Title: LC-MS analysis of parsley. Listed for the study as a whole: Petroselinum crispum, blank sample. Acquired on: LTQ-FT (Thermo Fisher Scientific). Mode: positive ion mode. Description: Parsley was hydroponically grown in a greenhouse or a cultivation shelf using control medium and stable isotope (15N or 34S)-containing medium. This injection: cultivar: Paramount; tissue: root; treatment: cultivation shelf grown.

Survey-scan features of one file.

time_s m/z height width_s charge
2409 757.219 4.4e4 15 1
2409 482.259 3.5e4 15 1
2413 377.207 7.7e4 19 1
2413 363.165 6.7e4 17 1
2413 783.161 6.1e4 19 1
2413 728.239 2.9e4 22 1
2419 642.239 2.9e4 28 1
2421 486.154 3.3e4 15 1
2426 656.218 3.8e4 27 -
2430 606.203 6.2e4 23 1
2430 600.258 4.1e4 17 1
2430 511.238 3.7e4 17 1
2430 528.265 3.1e4 15 1
2432 430.134 6.0e4 27 1
2434 413.108 5.9e4 27 1
2436 813.173 3.9e4 23 1
2438 443.148 8.6e4 17 1
2442 717.202 2.9e4 17 1
2444 602.208 7.2e4 21 1
2444 471.113 5.7e4 27 1
2444 551.212 3.7e4 19 1
2449 488.140 3.0e4 25 1
2451 434.202 4.8e4 17 1
2457 482.259 4.1e4 15 1
2457 465.233 3.7e4 17 1
2463 536.197 3.1e4 19 -
2463 530.187 2.9e4 19 1
2472 557.184 5.8e4 17 1
2472 573.158 5.4e4 17 1
2472 580.260 4.2e4 13 -
2474 924.335 3.9e4 15 1
2476 614.295 4.0e4 15 -
2476 572.239 3.6e4 17 1
2476 552.872 3.5e4 12 -
2476 691.080 3.4e4 15 -
2476 355.102 3.2e4 23 1
2478 363.180 3.9e4 12 1
2478 745.219 3.1e4 17 1
2478 614.271 3.0e4 8 -
2480 542.259 1.3e5 17 1
2480 729.223 3.6e4 19 1
2480 552.864 3.3e4 19 -
2480 345.169 3.0e4 10 1
2482 484.275 4.1e4 14 1
2484 635.182 3.4e4 25 1
2486 484.302 4.1e4 10 1
2486 425.092 3.1e4 25 -
2488 652.208 1.2e5 23 1
2490 508.202 1.4e5 17 1
2490 480.244 4.8e4 14 1
2490 445.134 3.8e4 15 -
2490 548.143 3.6e4 12 1
2490 463.217 3.0e4 14 1
2492 490.228 4.4e4 21 1
2492 463.160 3.6e4 21 1
2499 512.234 5.8e4 17 1
2501 459.186 3.9e4 15 1
2501 449.165 3.8e4 21 1
2501 466.192 3.8e4 21 1
2503 542.244 4.7e4 15 1
2503 442.171 3.5e4 15 -
2505 940.463 3.0e4 12 1
2513 401.180 4.8e4 22 1
2515 540.171 5.9e4 18 1
2515 608.218 4.7e4 18 1
2517 519.186 8.9e4 20 1
2517 614.298 3.3e4 18 -
2517 554.223 3.0e4 22 1
2519 473.165 7.1e4 20 1
2523 550.213 5.6e4 18 1
2527 411.140 3.3e4 20 1
2535 333.097 8.8e4 12 -
2537 480.244 5.4e4 38 1
2542 333.097 9.8e4 10 1
2542 537.197 5.2e4 20 1
2542 572.234 3.6e4 16 1
2542 614.288 2.9e4 16 -
2548 626.245 4.2e4 12 1
2550 523.181 1.1e5 16 1
2550 702.260 8.8e4 14 1
2550 449.238 5.2e4 16 1
2550 691.089 2.9e4 18 -
2553 562.213 4.1e4 18 1
2555 565.155 4.4e4 14 1
2555 707.266 3.5e4 17 1
2559 341.138 3.3e4 6 -
2561 369.118 3.7e4 18 -
2561 853.362 3.7e4 14 1
2561 606.239 3.1e4 18 1
2563 690.240 4.0e4 12 -
2563 404.155 3.8e4 22 1
2565 691.094 4.5e4 18 -
2565 552.883 3.3e4 14 -
2569 323.128 6.7e4 12 1
2569 614.297 5.0e4 8 -
2569 691.081 3.8e4 12 -
2569 502.613 3.4e4 12 -
2571 614.305 5.7e4 12 -
2571 552.876 5.0e4 19 -
2573 669.270 1.3e5 16 1
2573 538.215 5.3e4 21 1
2573 681.270 4.6e4 16 1
2573 1023.387 4.1e4 14 1
2573 651.259 3.5e4 14 1
2575 516.201 5.8e4 14 1
2575 614.322 4.6e4 11 -
2575 691.108 4.3e4 11 -
2575 552.892 4.2e4 11 -
2575 312.131 4.2e4 8 -
2577 1158.425 9.5e4 13 1
2577 691.116 3.5e4 11 -
2577 1123.389 3.4e4 9 1
2579 690.240 3.5e4 13 1
2581 459.150 1.4e5 15 1
2581 638.209 7.8e4 15 1
2581 1258.426 3.9e4 14 1
2583 643.185 9.9e4 17 1
2583 659.159 6.3e4 17 1
2583 614.313 4.0e4 24 -
2583 691.099 3.4e4 18 -
2583 608.274 3.1e4 14 1
2584 734.229 7.9e4 12 1
2591 620.293 5.5e4 24 1
2603 691.260 6.7e4 27 1
2603 517.170 6.0e4 21 1
2605 492.208 5.1e4 15 1
2609 850.314 1.2e5 15 1
2609 552.889 3.2e4 27 -
2611 671.234 6.8e4 19 1
2611 1258.426 6.5e4 12 1
2611 666.261 3.7e4 17 1
2611 815.243 3.2e4 15 1
2613 459.150 9.8e4 17 -
2613 659.158 6.2e4 21 1
2613 614.289 3.1e4 10 -
2613 682.256 2.9e4 17 1
2616 643.185 1.1e5 21 1
2616 691.080 3.3e4 10 -
2620 554.223 4.5e4 21 1
2620 277.082 3.3e4 12 -
2624 409.149 4.3e4 16 1
2624 643.259 3.2e4 14 1
2624 691.100 2.9e4 10 -
2626 552.207 7.1e4 19 1
2626 482.259 6.3e4 12 1
2626 625.176 4.7e4 14 1
2626 465.233 3.9e4 14 1
2626 552.890 3.9e4 14 -
2626 459.179 3.3e4 17 1
2628 699.264 3.5e4 35 1
2628 373.128 3.1e4 16 1
2628 343.117 2.9e4 14 -
2630 769.318 1.2e5 17 1
2630 787.328 8.9e4 23 1
2632 516.201 4.1e4 29 1
2634 277.082 3.3e4 17 -
2634 581.150 2.9e4 15 1
2640 696.385 4.6e4 11 2
2645 552.891 3.2e4 25 -
2647 727.207 9.8e4 15 1
2647 628.259 3.4e4 21 1
2647 586.176 3.0e4 25 -
2649 611.233 5.1e4 21 1
2653 694.218 1.2e5 21 1
2653 614.309 3.1e4 17 -
2655 622.197 4.3e4 21 -
2655 725.156 2.9e4 25 1
2657 614.319 3.9e4 27 -
2661 614.331 3.6e4 10 -
2661 552.900 3.2e4 15 -
2668 505.264 3.9e4 14 1
2670 605.186 2.9e4 23 -
2672 313.092 4.1e4 19 1
2672 568.332 3.3e4 10 1
2674 648.213 8.6e4 19 1
2674 453.139 4.6e4 19 1
2674 691.106 3.3e4 56 -
2674 434.202 3.1e4 16 1
2674 552.883 2.9e4 23 -
2676 511.144 7.3e4 16 1
2682 626.207 7.8e4 18 1
2682 433.113 5.9e4 14 1
2684 567.170 7.0e4 16 1
2684 781.248 3.5e4 18 1
2686 543.171 3.4e4 18 1
2688 580.224 5.6e4 16 1
2692 614.310 3.3e4 8 -
2696 430.134 7.5e4 21 1
2696 450.197 7.0e4 21 1
2696 636.214 6.5e4 21 1
2698 433.170 1.1e5 19 1
2698 413.108 4.2e4 23 1
2698 691.074 3.7e4 23 -
2699 1139.368 4.6e4 13 1
2699 552.868 3.9e4 23 -
2699 761.123 3.8e4 21 -
2701 515.125 1.4e5 19 1
2701 538.141 1.2e5 19 1
2701 836.247 9.5e4 21 1
2701 689.193 6.9e4 19 1
